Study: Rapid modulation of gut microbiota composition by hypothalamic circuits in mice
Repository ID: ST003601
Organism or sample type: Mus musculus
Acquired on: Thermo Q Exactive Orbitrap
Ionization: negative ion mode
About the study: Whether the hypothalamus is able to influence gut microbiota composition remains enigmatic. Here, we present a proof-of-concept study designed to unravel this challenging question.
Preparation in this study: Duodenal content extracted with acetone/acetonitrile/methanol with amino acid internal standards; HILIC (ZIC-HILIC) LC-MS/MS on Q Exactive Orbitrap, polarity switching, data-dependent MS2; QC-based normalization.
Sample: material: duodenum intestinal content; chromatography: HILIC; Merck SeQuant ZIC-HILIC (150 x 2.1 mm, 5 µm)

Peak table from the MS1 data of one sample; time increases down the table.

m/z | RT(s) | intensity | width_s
183.0567 | 313 | 6.9e4 | 79
73.9708 | 313 | 6.9e4 | 49
188.0937 | 313 | 6.2e4 | 13
569.3346 | 313 | 5.6e4 | 13
639.3757 | 313 | 5.3e4 | 23
229.0133 | 313 | 4.9e4 | 46
313.2389 | 313 | 4.2e4 | 101
178.0271 | 313 | 3.6e4 | 62
325.1849 | 313 | 3.4e4 | 43
221.0018 | 313 | 3.3e4 | 49
269.0453 | 316 | 2.5e5 | 16
113.0006 | 316 | 1.0e5 | 56
91.0289 | 316 | 9.1e4 | 26
236.0529 | 316 | 7.9e4 | 13
144.1041 | 316 | 7.0e4 | 10
155.0475 | 316 | 6.4e4 | 23
228.9020 | 316 | 3.6e4 | 16
196.9767 | 316 | 3.4e4 | 59
135.0213 | 319 | 4.6e4 | 36
146.0372 | 319 | 4.0e4 | 56
118.0524 | 319 | 3.2e4 | 23
132.8691 | 323 | 6.4e5 | 33
163.0623 | 323 | 4.2e5 | 13
136.8643 | 323 | 1.9e5 | 29
229.0099 | 323 | 8.5e4 | 131
225.0080 | 323 | 8.5e4 | 49
172.0276 | 323 | 6.1e4 | 72
155.8754 | 323 | 4.6e4 | 16
134.8959 | 323 | 3.3e4 | 29
182.9681 | 323 | 3.0e4 | 23
172.0990 | 323 | 2.9e4 | 46
375.2758 | 323 | 2.5e4 | 49
132.9932 | 326 | 8.5e5 | 121
134.8663 | 326 | 3.5e5 | 33
182.9248 | 326 | 4.8e4 | 42
92.0107 | 326 | 4.0e4 | 75
91.0133 | 326 | 3.9e4 | 69
152.9971 | 326 | 3.6e4 | 72
144.0678 | 326 | 2.8e4 | 26
145.0154 | 329 | 6.2e5 | 16
185.0574 | 329 | 9.0e4 | 29
707.3169 | 329 | 6.8e4 | 46
401.1571 | 329 | 5.3e4 | 13
339.2002 | 329 | 2.7e4 | 16
129.0207 | 332 | 4.0e5 | 78
760.3745 | 336 | 1.0e5 | 13
217.0835 | 336 | 6.6e4 | 16
71.7951 | 336 | 3.5e4 | 26
245.0780 | 339 | 9.9e4 | 16
453.2857 | 346 | 4.3e4 | 59
230.9978 | 349 | 4.4e5 | 62
408.0905 | 349 | 1.8e5 | 16
177.0414 | 355 | 5.7e4 | 19
270.7443 | 355 | 3.1e4 | 19
514.3173 | 358 | 7.6e5 | 26
168.9823 | 358 | 9.7e4 | 19
515.2555 | 365 | 2.0e5 | 26
515.3393 | 365 | 1.8e5 | 23
514.9774 | 365 | 5.4e4 | 45
547.2944 | 368 | 2.4e5 | 13
556.3326 | 368 | 1.8e5 | 23
91.0281 | 368 | 1.4e5 | 39
203.0682 | 371 | 3.7e5 | 13
79.9566 | 371 | 5.7e4 | 49
117.0571 | 371 | 5.5e4 | 49
118.0523 | 371 | 3.0e4 | 29
528.2632 | 375 | 4.8e5 | 16
68.9958 | 375 | 3.5e5 | 13
247.0936 | 375 | 1.8e5 | 10
91.9907 | 375 | 1.8e5 | 52
399.2755 | 375 | 6.9e4 | 55
555.2741 | 378 | 5.4e5 | 10
254.0136 | 378 | 3.0e5 | 13
80.9656 | 378 | 2.4e5 | 20
229.9977 | 381 | 6.2e5 | 52
132.8691 | 381 | 2.2e5 | 20
182.9829 | 381 | 2.1e5 | 30
170.9438 | 381 | 2.1e5 | 16
218.9657 | 381 | 5.8e4 | 16
706.3137 | 384 | 3.4e5 | 26
150.9990 | 384 | 1.5e5 | 39
183.0003 | 384 | 6.3e4 | 36
183.0557 | 384 | 3.1e4 | 36
774.5473 | 388 | 2.5e5 | 13
507.2734 | 388 | 2.5e5 | 16
509.2879 | 388 | 1.8e5 | 20
134.8665 | 388 | 1.5e5 | 30
746.5144 | 391 | 4.4e5 | 10
280.6219 | 391 | 3.3e5 | 13
750.5471 | 391 | 3.0e5 | 20
511.3034 | 391 | 1.7e5 | 13
144.9246 | 391 | 1.3e5 | 23
748.5312 | 391 | 1.1e5 | 16
113.0006 | 391 | 4.5e4 | 26
92.9755 | 391 | 3.5e4 | 36
528.2988 | 394 | 8.3e5 | 13
790.5415 | 394 | 2.5e5 | 13
764.5270 | 394 | 2.2e5 | 13
130.9312 | 394 | 5.0e4 | 36
91.0172 | 394 | 3.3e4 | 26
762.5099 | 397 | 1.6e5 | 10
342.2399 | 397 | 9.5e4 | 20
90.9881 | 397 | 4.2e4 | 16
91.0223 | 397 | 3.2e4 | 26
90.9858 | 397 | 3.0e4 | 16
738.5094 | 401 | 4.2e5 | 13
151.0272 | 401 | 3.4e5 | 16
885.5513 | 401 | 2.2e5 | 20
90.9805 | 401 | 1.5e5 | 36
168.9822 | 401 | 3.8e4 | 20
740.5243 | 404 | 5.4e5 | 13
91.0145 | 404 | 6.7e4 | 30
102.0206 | 404 | 5.6e4 | 59
84.9912 | 404 | 3.8e4 | 26
714.5099 | 407 | 6.3e5 | 13
91.0097 | 407 | 1.6e5 | 20
182.9975 | 411 | 1.9e5 | 75
132.8691 | 411 | 1.7e5 | 10
175.0257 | 411 | 1.5e5 | 20
229.0062 | 411 | 9.3e4 | 36
163.0260 | 411 | 7.8e4 | 62
162.9835 | 411 | 4.9e4 | 39
158.0833 | 411 | 4.5e4 | 43
859.5361 | 414 | 2.9e5 | 13
857.5219 | 414 | 2.5e5 | 16
90.9940 | 414 | 4.2e4 | 39
861.5524 | 417 | 8.3e5 | 13
91.9903 | 417 | 2.4e5 | 16
80.9655 | 417 | 2.3e5 | 16
835.5293 | 417 | 2.1e5 | 19
243.1713 | 417 | 1.7e5 | 10
271.1274 | 417 | 1.4e5 | 97
79.9549 | 420 | 1.0e5 | 26
79.9532 | 420 | 9.1e4 | 22
482.2540 | 420 | 8.7e4 | 16
79.9561 | 420 | 5.9e4 | 33
514.2108 | 424 | 3.6e5 | 29
514.1778 | 424 | 1.6e5 | 23
498.2500 | 424 | 9.9e4 | 22
128.8252 | 427 | 7.1e5 | 22
91.0014 | 427 | 6.2e5 | 39
513.9742 | 427 | 5.9e5 | 19
514.6049 | 427 | 4.7e5 | 19
79.9566 | 427 | 1.1e5 | 22
706.3133 | 430 | 8.3e5 | 13
399.2754 | 430 | 4.5e5 | 29
496.2715 | 430 | 4.0e5 | 22
401.2917 | 430 | 8.7e4 | 26
279.2328 | 433 | 3.9e5 | 49
425.2771 | 436 | 5.4e5 | 10
223.0465 | 436 | 2.6e5 | 10
210.9838 | 436 | 2.4e5 | 52
409.2360 | 436 | 1.4e5 | 45
433.2361 | 436 | 1.1e5 | 55
93.0101 | 436 | 9.4e4 | 59
437.2676 | 436 | 8.2e4 | 29
121.0056 | 436 | 7.8e4 | 52
125.9301 | 436 | 7.5e4 | 49
160.0626 | 436 | 5.8e4 | 29
145.0154 | 440 | 8.8e5 | 36
241.9802 | 440 | 7.9e5 | 13
86.0001 | 440 | 7.2e5 | 52
236.0051 | 440 | 6.9e5 | 16
255.0188 | 440 | 6.4e5 | 33
135.9722 | 440 | 5.4e5 | 59
187.0387 | 440 | 5.3e5 | 23
578.2466 | 440 | 4.8e5 | 13
289.6169 | 440 | 3.5e5 | 13
810.5318 | 440 | 3.4e5 | 13
592.3639 | 440 | 3.3e5 | 10
146.0293 | 440 | 3.1e5 | 43
214.0575 | 440 | 3.0e5 | 26
166.9947 | 440 | 2.7e5 | 65
325.0413 | 440 | 2.5e5 | 13
308.0775 | 440 | 2.3e5 | 13
834.5294 | 440 | 2.3e5 | 13
221.0306 | 440 | 1.7e5 | 13
73.0296 | 440 | 1.7e5 | 46
147.0310 | 440 | 1.7e5 | 52
189.0359 | 440 | 1.5e5 | 23
96.0099 | 440 | 1.4e5 | 49
124.9563 | 440 | 1.4e5 | 49
145.0518 | 440 | 1.2e5 | 56
418.0271 | 440 | 9.1e4 | 13
177.0415 | 440 | 8.9e4 | 39
337.0410 | 440 | 8.9e4 | 13
72.9933 | 440 | 8.8e4 | 52
121.0308 | 440 | 7.4e4 | 52
126.9063 | 440 | 6.5e4 | 29
144.0032 | 440 | 6.0e4 | 52
204.9738 | 440 | 6.0e4 | 26
322.9567 | 440 | 5.9e4 | 26
126.0210 | 440 | 5.3e4 | 49
194.0832 | 440 | 3.6e4 | 29
111.0101 | 443 | 6.3e5 | 36
132.9931 | 443 | 6.0e5 | 59
135.0325 | 443 | 6.0e5 | 20
112.9891 | 443 | 4.1e5 | 46
85.0300 | 443 | 3.0e5 | 49
91.0283 | 443 | 1.9e5 | 45
